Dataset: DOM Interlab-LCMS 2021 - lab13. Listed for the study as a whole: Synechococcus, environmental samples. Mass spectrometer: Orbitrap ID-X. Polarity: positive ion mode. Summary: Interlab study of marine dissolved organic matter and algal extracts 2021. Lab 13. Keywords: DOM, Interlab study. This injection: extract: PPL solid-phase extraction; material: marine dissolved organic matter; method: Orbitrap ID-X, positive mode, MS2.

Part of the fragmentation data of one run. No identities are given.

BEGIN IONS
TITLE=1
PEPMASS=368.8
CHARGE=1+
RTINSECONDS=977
91.1 1
93.1 1
173.5 3
324.6 32
368.8 100
END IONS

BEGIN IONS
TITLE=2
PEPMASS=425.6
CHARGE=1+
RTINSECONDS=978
89.1 13
90.2 4
133.2 13
239.4 19
240.4 16
343.5 6
357.5 100
358.5 15
425.6 3
425.7 5
END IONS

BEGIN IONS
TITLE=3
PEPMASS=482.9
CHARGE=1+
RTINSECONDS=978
89.1 72
133.2 53
173.5 6
177.3 16
195.3 5
283.5 100
284.5 16
357.5 11
441.7 6
465.8 6
END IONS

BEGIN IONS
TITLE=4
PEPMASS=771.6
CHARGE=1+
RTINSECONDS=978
91.1 12
159.1 24
173.5 8
227.2 100
228.2 3
295.2 5
363.3 37
431.3 24
432.3 4
499.4 5
END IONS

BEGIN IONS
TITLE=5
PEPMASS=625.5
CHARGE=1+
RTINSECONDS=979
81.0 20
91.1 32
159.1 50
217.1 91
218.1 4
227.2 100
228.2 6
353.2 40
363.3 11
421.3 26
END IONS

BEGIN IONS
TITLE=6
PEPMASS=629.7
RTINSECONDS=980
89.1 14
133.2 11
173.5 47
357.5 100
358.5 23
398.6 33
415.7 10
425.6 50
493.6 28
589.1 36
END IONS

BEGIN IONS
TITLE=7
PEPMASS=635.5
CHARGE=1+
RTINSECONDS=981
91.1 27
159.1 40
173.5 8
227.2 100
228.2 4
295.2 6
363.3 21
364.3 2
431.3 11
END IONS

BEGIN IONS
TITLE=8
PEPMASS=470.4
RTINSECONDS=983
89.1 10
91.1 30
130.1 86
133.2 7
159.1 20
173.5 19
198.2 21
227.2 22
266.2 100
267.2 5
END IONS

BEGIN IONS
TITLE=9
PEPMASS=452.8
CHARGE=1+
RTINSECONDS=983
89.1 64
133.2 45
151.2 7
163.3 5
173.5 12
177.3 9
195.3 5
239.4 100
240.4 9
371.5 17
END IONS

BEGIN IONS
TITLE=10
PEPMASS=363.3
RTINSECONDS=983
89.1 4
91.1 100
133.2 1
159.1 53
160.1 1
173.5 1
173.5 7
195.3 3
227.2 26
363.6 1
END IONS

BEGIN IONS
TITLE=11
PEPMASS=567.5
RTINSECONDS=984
91.1 31
159.1 41
173.5 4
227.2 100
228.2 5
282.6 3
295.2 8
311.6 3
363.3 16
431.3 4
END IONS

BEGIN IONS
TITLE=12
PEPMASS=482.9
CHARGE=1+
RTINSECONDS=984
89.1 71
133.2 52
177.3 15
195.3 6
239.4 5
283.5 100
284.5 16
357.5 10
465.8 5
482.9 6
END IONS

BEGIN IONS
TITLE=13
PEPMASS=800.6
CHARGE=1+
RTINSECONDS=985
91.1 8
121.1 6
138.7 7
172.0 7
173.5 100
180.3 7
227.2 20
266.2 15
320.6 9
459.1 9
END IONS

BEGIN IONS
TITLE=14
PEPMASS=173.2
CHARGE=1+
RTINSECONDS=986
58.2 5
72.0 5
72.2 5
86.2 6
91.1 13
100.2 19
122.7 5
128.3 12
173.2 100
173.5 34
END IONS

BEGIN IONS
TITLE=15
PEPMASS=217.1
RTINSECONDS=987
71.5 2
81.0 84
85.4 2
91.1 18
135.1 2
145.8 2
165.1 2
173.5 3
200.2 2
217.3 100
END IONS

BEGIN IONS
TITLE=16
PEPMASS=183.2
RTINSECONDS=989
57.0 10
60.0 29
73.0 6
101.1 35
114.1 45
119.1 100
132.1 6
142.1 7
142.1 74
155.1 8
END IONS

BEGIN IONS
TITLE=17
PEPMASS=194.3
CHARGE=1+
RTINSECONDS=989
56.5 1
58.1 25
107.2 11
135.2 89
135.2 1
149.2 1
173.5 4
176.2 10
194.3 100
194.3 2
END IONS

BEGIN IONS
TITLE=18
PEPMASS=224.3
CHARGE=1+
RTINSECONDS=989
93.2 33
114.1 100
142.1 54
155.1 22
156.1 17
160.1 17
165.2 19
183.2 16
201.2 16
224.4 54
END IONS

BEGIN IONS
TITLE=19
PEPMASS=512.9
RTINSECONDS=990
89.1 73
91.1 8
133.2 75
173.5 9
177.3 19
239.4 8
283.5 8
327.5 100
328.5 21
512.9 12
END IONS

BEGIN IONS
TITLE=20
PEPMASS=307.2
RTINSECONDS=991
63.0 39
91.1 51
130.1 100
159.1 3
173.5 3
173.5 20
198.2 9
254.2 3
307.5 4
307.5 5
END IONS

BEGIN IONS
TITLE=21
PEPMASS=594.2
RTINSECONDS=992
89.1 10
133.2 5
173.5 12
177.3 4
309.6 32
310.6 100
311.6 23
327.7 29
328.7 7
594.2 32
END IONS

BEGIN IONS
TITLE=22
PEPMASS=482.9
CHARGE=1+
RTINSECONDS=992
89.1 66
130.2 6
133.2 50
173.5 6
177.3 15
239.4 6
283.5 100
284.5 13
465.8 5
482.9 6
END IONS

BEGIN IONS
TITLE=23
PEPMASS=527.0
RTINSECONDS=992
89.1 75
133.2 79
173.5 13
177.3 18
221.4 4
283.5 4
327.5 100
328.5 17
509.9 6
527.0 13
END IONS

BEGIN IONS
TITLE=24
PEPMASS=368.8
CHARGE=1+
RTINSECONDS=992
83.0 1
91.1 1
97.0 1
146.9 1
233.1 1
324.6 24
368.8 100
END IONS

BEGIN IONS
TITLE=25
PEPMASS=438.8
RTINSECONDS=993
89.1 51
133.2 39
151.2 4
177.3 8
195.3 4
239.4 100
240.4 9
357.5 91
371.5 4
398.6 4
END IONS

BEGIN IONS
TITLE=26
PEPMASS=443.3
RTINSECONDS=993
91.1 100
130.1 9
159.1 41
173.5 17
173.5 6
227.2 22
239.1 16
261.1 10
307.2 28
343.2 4
END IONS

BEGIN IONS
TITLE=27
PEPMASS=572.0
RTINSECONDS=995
89.1 100
90.2 10
133.2 71
134.2 15
173.5 42
177.3 31
371.6 39
372.6 36
373.6 13
572.0 22
END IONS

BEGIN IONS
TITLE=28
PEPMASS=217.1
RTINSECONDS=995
77.5 2
81.0 100
91.1 19
122.2 2
123.9 2
135.1 4
141.1 2
173.5 17
180.2 2
217.3 91
END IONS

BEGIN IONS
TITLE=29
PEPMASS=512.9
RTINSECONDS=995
89.1 81
91.1 21
133.2 90
173.5 12
177.3 21
227.2 13
283.5 13
309.2 14
327.5 100
328.5 20
END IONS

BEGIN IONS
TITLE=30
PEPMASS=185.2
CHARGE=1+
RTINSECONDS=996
62.0 11
117.1 55
118.1 61
121.1 26
140.1 89
141.1 100
144.1 63
173.5 9
182.2 8
185.2 12
END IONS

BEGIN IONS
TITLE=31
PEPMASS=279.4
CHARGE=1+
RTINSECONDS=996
84.0 1
91.1 4
149.2 1
173.5 4
201.2 11
219.3 37
220.3 1
279.4 100
279.4 2
279.4 1
END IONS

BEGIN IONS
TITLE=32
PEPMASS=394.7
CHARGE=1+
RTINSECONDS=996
81.0 4
89.1 42
91.1 5
133.2 32
146.9 4
151.2 6
177.3 7
195.3 100
196.3 8
394.7 6
END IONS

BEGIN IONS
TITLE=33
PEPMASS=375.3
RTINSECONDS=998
63.0 8
81.0 5
91.1 100
130.1 14
159.1 15
173.5 11
227.2 5
239.1 15
261.1 10
335.2 5
END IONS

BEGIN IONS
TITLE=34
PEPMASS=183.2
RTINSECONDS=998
57.0 4
60.0 29
73.0 4
101.1 29
114.1 27
119.1 100
132.1 4
142.1 6
142.1 86
155.1 6
END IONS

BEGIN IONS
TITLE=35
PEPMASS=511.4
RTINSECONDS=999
89.1 8
91.1 100
130.1 9
159.1 43
173.5 8
217.1 8
227.2 51
239.1 29
261.1 12
307.2 60
END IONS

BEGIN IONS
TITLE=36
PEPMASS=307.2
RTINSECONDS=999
63.0 17
91.1 100
130.1 45
159.1 5
173.5 4
173.5 13
198.2 5
239.1 5
307.5 3
307.5 6
END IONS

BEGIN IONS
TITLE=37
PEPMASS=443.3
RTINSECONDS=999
91.1 100
130.1 5
159.1 37
173.5 8
217.1 5
227.2 24
239.1 20
261.1 14
279.2 3
307.2 23
END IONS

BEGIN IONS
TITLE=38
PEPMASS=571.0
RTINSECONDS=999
89.1 100
91.1 12
130.2 11
133.2 89
173.5 26
177.3 28
299.2 10
371.6 96
372.6 23
571.0 26
END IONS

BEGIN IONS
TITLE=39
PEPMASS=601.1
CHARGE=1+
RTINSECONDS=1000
89.1 100
133.2 71
173.5 21
177.3 25
327.5 10
415.7 87
416.7 16
560.1 84
561.1 50
601.1 39
END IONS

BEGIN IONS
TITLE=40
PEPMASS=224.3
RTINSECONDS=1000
93.2 32
114.1 100
142.1 47
155.1 21
156.1 23
160.1 21
165.2 20
183.2 18
201.2 16
224.4 49
END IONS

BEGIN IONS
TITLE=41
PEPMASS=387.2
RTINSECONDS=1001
91.1 100
130.1 29
173.5 11
173.5 64
173.5 11
239.1 12
278.2 9
305.3 9
325.7 11
387.6 22
END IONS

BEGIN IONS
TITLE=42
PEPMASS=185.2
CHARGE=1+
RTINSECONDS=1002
62.0 13
117.1 53
118.1 61
121.1 26
140.1 100
141.1 97
144.1 62
145.1 7
182.2 7
185.2 13
END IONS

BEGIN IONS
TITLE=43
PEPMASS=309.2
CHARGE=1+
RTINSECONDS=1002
59.1 22
91.1 100
146.8 4
159.1 26
173.5 7
177.4 4
227.2 6
289.4 4
309.4 6
309.5 10
END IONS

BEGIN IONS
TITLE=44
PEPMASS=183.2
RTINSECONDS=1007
57.0 5
60.0 30
101.1 33
114.1 25
119.1 100
129.1 6
132.1 4
142.1 5
142.1 84
155.1 5
END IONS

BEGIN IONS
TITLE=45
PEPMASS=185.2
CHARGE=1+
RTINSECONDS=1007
62.0 12
117.1 57
118.1 76
121.1 25
140.1 100
141.1 99
144.1 59
181.2 7
182.2 8
185.2 14
END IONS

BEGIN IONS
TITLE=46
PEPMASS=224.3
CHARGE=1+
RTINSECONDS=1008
93.2 31
114.1 100
132.1 15
142.1 51
155.1 18
156.1 16
160.1 20
165.2 18
183.2 15
224.4 45
END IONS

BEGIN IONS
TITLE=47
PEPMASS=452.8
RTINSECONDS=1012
89.1 61
91.1 7
133.2 38
151.2 7
155.2 8
173.5 11
239.4 100
240.4 9
371.5 26
412.6 9
END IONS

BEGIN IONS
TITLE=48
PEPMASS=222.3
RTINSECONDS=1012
58.1 48
91.1 30
112.1 46
113.1 44
119.2 32
135.2 28
141.1 34
163.2 25
178.3 37
222.3 100
END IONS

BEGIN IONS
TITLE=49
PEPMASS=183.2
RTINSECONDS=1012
60.0 22
73.0 2
101.1 3
114.1 14
119.1 51
132.1 5
142.1 100
155.1 14
183.2 3
183.2 8
END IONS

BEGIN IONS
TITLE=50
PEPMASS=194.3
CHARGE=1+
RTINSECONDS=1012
58.1 19
107.2 11
112.1 9
113.1 3
135.2 92
152.9 2
173.5 6
176.2 2
194.3 100
194.3 3
END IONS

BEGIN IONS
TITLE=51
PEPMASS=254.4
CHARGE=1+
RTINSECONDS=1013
61.5 3
71.9 3
85.4 3
91.1 4
133.5 3
173.5 7
173.5 14
198.3 100
207.0 3
254.4 54
END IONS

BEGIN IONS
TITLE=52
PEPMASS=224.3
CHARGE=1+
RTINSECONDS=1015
93.2 36
114.1 100
132.1 30
142.1 34
155.1 88
160.1 33
165.2 25
179.2 29
183.2 69
224.4 67
END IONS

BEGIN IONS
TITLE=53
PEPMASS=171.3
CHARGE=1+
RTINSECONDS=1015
55.1 28
69.4 6
72.1 86
73.1 5
83.2 20
89.2 71
92.7 5
100.2 7
119.4 5
171.3 100
END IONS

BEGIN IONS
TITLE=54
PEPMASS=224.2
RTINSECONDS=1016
93.2 41
114.1 100
132.1 35
142.1 31
155.1 85
160.1 30
165.2 25
179.2 29
183.2 63
224.4 72
END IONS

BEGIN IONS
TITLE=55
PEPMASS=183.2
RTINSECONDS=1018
57.0 4
60.0 22
73.0 4
114.1 22
119.1 49
132.1 7
142.1 100
155.1 17
183.2 5
183.2 6
END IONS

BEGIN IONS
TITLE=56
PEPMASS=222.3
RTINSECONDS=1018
58.1 43
91.1 32
112.1 39
113.1 43
119.2 40
135.2 35
141.1 47
159.1 25
178.3 40
222.3 100
END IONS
